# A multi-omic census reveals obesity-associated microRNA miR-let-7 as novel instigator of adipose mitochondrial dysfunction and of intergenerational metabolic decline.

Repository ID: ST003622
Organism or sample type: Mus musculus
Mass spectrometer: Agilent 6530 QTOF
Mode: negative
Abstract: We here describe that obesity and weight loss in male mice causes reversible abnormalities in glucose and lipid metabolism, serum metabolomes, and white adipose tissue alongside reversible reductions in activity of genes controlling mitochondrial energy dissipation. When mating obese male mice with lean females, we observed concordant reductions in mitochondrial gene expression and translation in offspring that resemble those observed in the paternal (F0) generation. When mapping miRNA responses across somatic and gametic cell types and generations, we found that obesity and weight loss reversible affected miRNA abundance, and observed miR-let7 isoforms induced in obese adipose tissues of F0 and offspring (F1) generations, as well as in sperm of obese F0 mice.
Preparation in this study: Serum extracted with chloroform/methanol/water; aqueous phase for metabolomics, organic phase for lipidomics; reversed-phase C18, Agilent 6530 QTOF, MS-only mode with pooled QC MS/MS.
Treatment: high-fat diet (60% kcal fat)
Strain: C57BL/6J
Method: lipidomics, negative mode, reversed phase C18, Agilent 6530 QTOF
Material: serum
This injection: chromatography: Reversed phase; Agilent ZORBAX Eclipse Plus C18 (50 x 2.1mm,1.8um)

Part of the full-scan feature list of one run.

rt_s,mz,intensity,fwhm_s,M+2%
829,446.204,1.5e3,32,-
829,370.009,1.3e3,13,-
829,233.032,1.1e3,7,-
829,159.080,2.8e3,23,-
829,270.092,1.5e3,6,-
830,422.991,1.3e3,14,-
830,239.002,1.2e3,3,-
830,514.326,1.1e3,32,-
830,101.020,2.0e3,12,-
830,651.002,1.5e3,4,-
830,142.121,1.4e3,10,-
830,1020.999,1.2e3,3,-
830,363.250,1.1e3,4,-
831,101.003,2.6e3,9,-
831,155.031,1.6e3,6,-
831,704.007,1.1e3,4,-
831,629.019,1.4e3,9,-
831,594.982,1.3e3,22,-
831,827.024,1.1e3,5,-
831,856.003,1.1e3,26,-
832,253.037,1.8e3,8,-
832,227.204,1.6e3,5,-
832,650.996,1.3e3,10,-
832,568.997,1.3e3,11,-
832,702.029,1.3e3,106,-
832,958.989,1.2e3,5,-
832,662.028,1.1e3,23,-
832,303.003,1.2e3,4,-
832,1095.000,1.2e3,2,-
833,203.107,1.2e3,7,-
833,270.095,1.3e3,3,-
833,421.155,1.1e3,4,-
833,523.331,1.1e3,26,-
834,309.174,1.4e3,13,-
834,217.126,1.5e3,5,-
835,359.189,1.3e3,30,-
835,202.035,1.1e3,11,-
835,949.015,1.5e3,44,-
835,560.994,1.4e3,28,-
835,363.145,1.1e3,3,-
836,276.995,2.8e3,45,-
836,375.181,1.9e3,92,-
836,531.016,1.5e3,19,-
836,311.172,1.5e3,3,-
836,449.024,1.4e3,12,-
836,445.991,1.3e3,49,-
836,276.997,2.3e3,7,-
836,151.002,1.4e3,25,-
836,394.983,1.2e3,6,-
837,447.021,3.3e3,3,-
837,511.019,2.0e3,187,-
837,238.999,1.4e3,6,-
837,702.024,1.2e3,5,-
837,361.123,1.1e3,5,-
837,382.133,1.5e3,5,-
837,486.993,1.3e3,18,-
837,303.002,1.2e3,3,-
837,793.015,1.1e3,11,-
838,301.010,1.5e3,28,-
838,792.860,1.2e3,23,-
838,146.971,1.6e3,28,-
839,448.033,1.4e3,6,-
839,309.180,1.2e3,7,-
839,367.033,1.2e3,5,-
839,303.008,1.4e3,9,-
839,179.063,1.3e3,15,-
839,370.011,1.3e3,5,-
839,875.015,1.2e3,15,-
840,311.170,1.8e3,3,-
840,289.019,1.4e3,6,-
840,337.233,1.3e3,14,-
841,695.013,1.8e3,22,-
841,1021.006,1.2e3,12,-
841,227.202,1.2e3,9,-
841,212.102,1.4e3,34,-
841,445.993,1.2e3,9,-
841,896.998,1.2e3,44,-
842,101.001,2.4e3,29,-
842,271.088,1.9e3,69,-
842,958.984,1.4e3,33,-
842,142.119,1.3e3,3,-
842,793.018,1.3e3,16,-
842,286.189,1.2e3,7,-
842,363.249,1.1e3,3,-
842,299.149,1.1e3,7,-
842,422.997,1.3e3,17,-
843,221.005,1.2e3,12,-
843,383.016,1.1e3,30,-
843,283.034,2.7e3,9,-
843,464.143,1.6e3,10,-
843,423.123,1.3e3,14,-
843,221.002,1.3e3,9,-
843,155.082,1.1e3,16,-
844,113.074,3.0e3,24,-
844,225.026,2.2e3,6,-
844,512.351,1.3e3,5,-
844,1038.018,1.1e3,7,-
844,327.113,1.2e3,32,-
844,183.080,1.2e3,21,-
845,159.080,2.8e3,4,-
845,1141.015,1.1e3,10,-
845,529.004,3.2e3,13,-
845,198.044,1.1e3,7,-
845,1176.996,1.1e3,5,-
846,609.998,1.6e3,22,-
846,611.008,2.6e3,25,-
846,209.007,1.7e3,46,-
846,859.015,1.3e3,24,-
847,218.010,2.7e3,19,-
847,512.355,1.4e3,69,-
848,941.015,1.1e3,32,-
848,155.031,1.7e3,13,-
848,613.020,1.6e3,4,-
848,457.008,1.6e3,11,-
848,848.992,1.5e3,11,-
848,309.175,1.4e3,7,-
848,568.996,1.2e3,14,-
849,270.093,1.5e3,19,-
849,322.990,1.2e3,27,-
849,447.033,3.3e3,4,-
850,337.235,1.3e3,13,-
850,370.015,1.3e3,16,-
850,202.035,1.2e3,10,-
850,1120.035,1.1e3,5,-
850,446.982,2.8e3,4,-
850,527.994,1.4e3,28,-
851,289.017,1.5e3,5,-
851,179.065,1.3e3,13,-
851,353.206,1.2e3,4,-
851,483.133,1.2e3,9,-
851,775.010,2.0e3,47,-
851,881.036,1.4e3,35,-
851,198.052,1.1e3,3,-
851,189.091,1.1e3,4,-
852,365.030,2.8e3,44,-
852,985.005,1.1e3,14,-
853,610.002,1.5e3,5,-
853,440.999,2.4e3,95,-
853,217.126,1.6e3,7,-
853,1024.033,1.2e3,7,-
854,365.028,2.5e3,4,-
854,963.034,1.4e3,66,-
855,283.037,2.9e3,9,-
855,289.027,1.4e3,2,-
855,146.974,1.2e3,11,-
855,303.003,1.4e3,16,-
855,423.126,1.3e3,7,-
855,353.213,1.2e3,46,-
855,435.164,1.2e3,3,-
855,523.331,1.1e3,7,-
856,367.037,1.3e3,4,-
856,538.028,1.4e3,44,-
857,146.970,1.5e3,5,-
857,527.994,1.3e3,8,-
857,896.994,1.3e3,10,-
857,203.104,1.2e3,25,-
857,1045.034,1.2e3,3,-
857,363.139,1.1e3,15,-
858,155.002,2.3e3,26,-
858,373.204,1.4e3,21,-
858,102.936,1.4e3,65,-
858,170.012,1.3e3,4,-
858,1176.984,1.2e3,20,-
858,568.014,1.1e3,47,-
858,284.271,1.1e3,6,-
858,1021.010,1.1e3,3,-
858,941.013,1.1e3,14,-
859,1265.010,1.1e3,67,-
859,212.103,1.3e3,9,-
859,309.179,1.2e3,4,-
859,971.002,1.1e3,37,-
860,334.016,1.2e3,13,-
860,947.025,1.6e3,97,-
860,478.996,1.1e3,9,-
861,365.030,2.9e3,4,-
861,523.333,1.2e3,12,-
861,138.024,1.1e3,18,-
861,174.003,1.4e3,6,-
861,363.988,1.1e3,34,-
862,271.087,2.0e3,9,-
862,300.010,2.0e3,4,-
863,423.116,1.4e3,6,-
863,198.049,1.3e3,4,-
863,1031.022,1.3e3,4,-
863,482.150,1.1e3,5,-
864,365.033,2.9e3,2,-
864,169.067,1.1e3,5,-
865,486.988,1.3e3,4,-
865,359.187,1.1e3,7,-
865,240.100,3.0e3,146,-
866,239.002,1.4e3,8,-
